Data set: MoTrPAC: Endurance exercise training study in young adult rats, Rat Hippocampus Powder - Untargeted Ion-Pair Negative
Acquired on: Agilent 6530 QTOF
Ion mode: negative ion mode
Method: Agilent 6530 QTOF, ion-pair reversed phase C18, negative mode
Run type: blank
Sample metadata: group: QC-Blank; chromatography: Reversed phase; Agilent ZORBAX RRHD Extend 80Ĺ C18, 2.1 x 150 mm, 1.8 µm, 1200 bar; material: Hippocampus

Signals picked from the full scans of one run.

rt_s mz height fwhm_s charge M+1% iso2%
853 1142.064 1.5e3 14 - - -
853 1091.049 1.5e3 23 1 103 -
853 1030.049 1.4e3 7 - - -
853 1174.057 1.4e3 16 - - -
853 1006.049 1.4e3 13 - - -
853 1027.036 1.4e3 18 - - -
853 1032.056 1.4e3 15 - - -
853 1059.047 1.4e3 25 - - -
853 1052.061 1.3e3 9 - - -
853 997.041 1.3e3 24 - - -
853 834.047 1.3e3 8 - - -
853 586.327 1.2e3 15 - - -
853 513.993 1.0e3 7 - - -
853 402.298 9.3e2 24 - - -
853 932.032 8.1e2 6 - - -
854 1185.058 1.7e3 5 - - -
854 1139.054 1.7e3 21 - - -
854 1047.039 1.7e3 16 - - -
854 1170.070 1.6e3 16 - - -
854 1188.062 1.6e3 13 - - -
854 1080.057 1.6e3 16 - - -
854 1194.066 1.6e3 12 - - -
854 1162.067 1.6e3 15 - - -
854 1021.043 1.6e3 20 - - -
854 1114.064 1.5e3 17 - - -
854 1128.057 1.5e3 5 - - -
854 1178.071 1.5e3 13 - - -
854 1172.067 1.5e3 7 - - -
854 1110.058 1.5e3 16 - - -
854 1037.045 1.4e3 16 - - -
854 1164.061 1.4e3 15 - - -
854 1088.050 1.4e3 14 - - -
854 968.059 1.3e3 10 - - -
854 1012.045 1.3e3 16 - - -
854 969.028 1.2e3 12 - - -
854 971.042 1.2e3 7 - - -
854 979.036 1.2e3 16 - - -
854 978.044 1.1e3 13 - - -
854 967.035 1.1e3 8 - - -
854 902.043 9.7e2 6 - - -
855 1016.050 1.7e3 14 - - -
855 976.039 1.3e3 10 - - -
855 1116.047 1.3e3 8 - - -
855 994.047 1.2e3 16 - - -
855 956.039 1.1e3 11 - - -
856 1099.016 1.5e3 8 - - -
856 1002.031 1.2e3 7 - - -
856 917.012 5.6e2 5 - - -
857 1101.014 1.8e3 20 - - -
857 1109.012 1.7e3 20 - - -
857 1155.015 1.7e3 16 - - -
857 1153.017 1.7e3 20 - - -
857 1175.019 1.7e3 9 - - -
857 1028.027 1.6e3 5 - - -
857 1063.014 1.3e3 10 - - -
857 970.012 1.3e3 16 - - -
857 939.004 1.1e3 20 - - -
857 908.991 9.6e2 6 - - -
857 935.008 9.5e2 10 - - -
857 922.029 9.3e2 8 - - -
858 1008.020 1.7e3 6 - - -
858 1045.012 1.4e3 11 - - -
858 1033.011 1.4e3 13 - - -
858 1059.011 1.4e3 8 - - -
858 141.014 1.2e3 22 - - -
858 995.002 1.1e3 7 - - -
858 943.004 8.7e2 13 - - -
858 1165.893 7.3e2 6 - - -
859 1104.022 1.8e3 21 - - -
859 1171.015 1.7e3 20 - - -
859 316.913 1.7e3 16 - - -
859 986.019 1.6e3 24 - - -
859 1044.021 1.6e3 18 - - -
859 918.997 1.5e3 18 1 68 57
859 1095.016 1.5e3 21 - - -
859 910.985 1.5e3 6 - - -
859 1057.009 1.5e3 14 - - -
859 1087.008 1.4e3 15 - - -
859 998.024 1.4e3 11 - - -
859 978.006 1.3e3 4 - - -
859 1017.012 1.3e3 12 - - -
859 1061.004 1.2e3 5 - - -
859 1019.012 1.2e3 8 - - -
859 950.025 1.0e3 19 - - -
859 934.015 9.7e2 8 - - -
859 495.316 9.5e2 16 - - -
859 957.009 9.2e2 6 - - -
859 968.994 8.7e2 15 - - -
859 560.261 8.2e2 11 - - -
860 1022.019 1.8e3 12 1 71 -
860 1020.016 1.6e3 8 1 85 -
860 972.027 1.5e3 10 - - -
860 1053.010 1.5e3 16 - - -
860 1026.997 1.5e3 5 - - -
860 1112.019 1.4e3 4 - - -
860 1001.008 1.4e3 23 - - -
860 958.009 1.3e3 4 - - -
860 974.006 1.2e3 4 - - -
860 950.009 1.1e3 18 - - -
860 948.010 1.1e3 15 - - -
860 474.965 8.9e2 18 - - -
861 996.004 1.7e3 16 - - -
861 1096.023 1.7e3 32 1 97 -
861 1050.019 1.6e3 18 1 77 -
861 1088.015 1.6e3 10 - - -
861 1177.018 1.6e3 9 - - -
861 1151.015 1.5e3 17 - - -
861 1127.019 1.5e3 20 - - -
861 1075.008 1.5e3 22 - - -
861 1066.025 1.4e3 10 - - -
861 1035.001 1.2e3 11 - - -
861 999.009 1.2e3 18 - - -
861 825.994 1.2e3 14 - - -
861 930.011 1.1e3 18 1 94 85
861 497.301 1.1e3 15 - - -
861 906.003 1.0e3 10 - - -
861 822.589 6.6e2 8 - - -
861 843.006 6.0e2 13 - - -
862 1002.016 1.7e3 32 1 71 -
862 1147.006 1.7e3 17 - - -
862 1009.014 1.6e3 15 - - -
862 1157.020 1.6e3 10 - - -
862 1011.005 1.3e3 14 - - -
862 971.005 1.2e3 16 - - -
862 1049.029 1.1e3 19 - - -
862 924.006 1.1e3 23 1 83 -
862 551.308 1.1e3 14 - - -
862 399.311 8.6e2 12 - - -
862 309.146 8.4e2 7 - - -
862 859.986 8.4e2 6 - - -
862 587.320 7.8e2 8 - - -
862 913.016 7.7e2 9 - - -
863 1125.027 1.7e3 15 - - -
863 1147.028 1.6e3 9 - - -
863 978.021 1.6e3 24 - - -
863 988.019 1.5e3 30 - - -
863 1056.038 1.5e3 16 - - -
863 1000.021 1.4e3 12 - - -
863 904.017 8.3e2 8 - - -
863 933.025 6.8e2 15 - - -
864 1191.024 1.8e3 17 1 90 -
864 1032.025 1.7e3 11 - - -
864 1058.027 1.6e3 30 - - -
864 1160.034 1.6e3 19 - - -
864 1093.012 1.5e3 15 - - -
864 1030.016 1.5e3 29 - - -
864 1055.009 1.5e3 25 - - -
864 994.015 1.4e3 30 - - -
864 481.292 1.4e3 14 - - -
864 973.005 1.2e3 20 - - -
864 553.993 1.2e3 16 - - -
864 967.032 9.9e2 9 - - -
864 1188.173 8.9e2 11 - - -
864 461.148 8.0e2 7 - - -
865 1198.027 1.8e3 22 - - -
865 787.229 1.7e3 7 - - -
865 1068.027 1.7e3 16 - - -
865 976.014 1.7e3 20 - - -
865 1084.030 1.5e3 21 - - -
865 1042.158 1.5e3 7 - - -
865 954.020 1.5e3 31 - - -
865 1026.018 1.4e3 18 - - -
865 1037.005 1.4e3 13 - - -
865 1083.029 1.4e3 11 - - -
865 1077.010 1.4e3 16 - - -
865 1024.011 1.4e3 12 - - -
865 872.205 1.4e3 7 - - -
865 957.179 1.3e3 7 - - -
865 1069.017 1.3e3 10 - - -
865 542.303 1.3e3 16 - - -
865 968.013 1.3e3 31 - - -
865 1105.034 1.3e3 17 - - -
865 946.011 1.2e3 11 1 66 -
865 702.258 1.1e3 7 - - -
865 958.026 1.1e3 19 - - -
865 967.007 1.0e3 26 - - -
865 914.007 1.0e3 8 - - -
865 1003.023 1.0e3 10 - - -
865 927.014 9.8e2 17 - - -
865 1146.116 9.5e2 7 - - -
865 936.008 8.6e2 10 - - -
865 513.979 7.8e2 19 - - -
865 898.020 7.6e2 7 - - -
866 1130.022 1.8e3 23 - - -
866 1195.017 1.8e3 18 1 103 -
866 1106.020 1.8e3 26 - - -
866 1034.015 1.7e3 23 - - -
866 1010.017 1.7e3 17 - - -
866 617.278 1.7e3 5 - - -
866 469.018 1.5e3 20 - - -
866 407.255 1.4e3 15 - - -
866 1043.013 1.4e3 25 - - -
866 1097.012 1.4e3 7 - - -
866 556.270 1.3e3 16 - - -
866 1127.132 1.3e3 7 1 89 -
866 937.017 9.3e2 9 - - -
866 413.364 9.1e2 13 - - -
866 585.331 8.8e2 7 - - -
866 360.141 7.1e2 5 - - -
867 1197.044 1.7e3 13 - - -
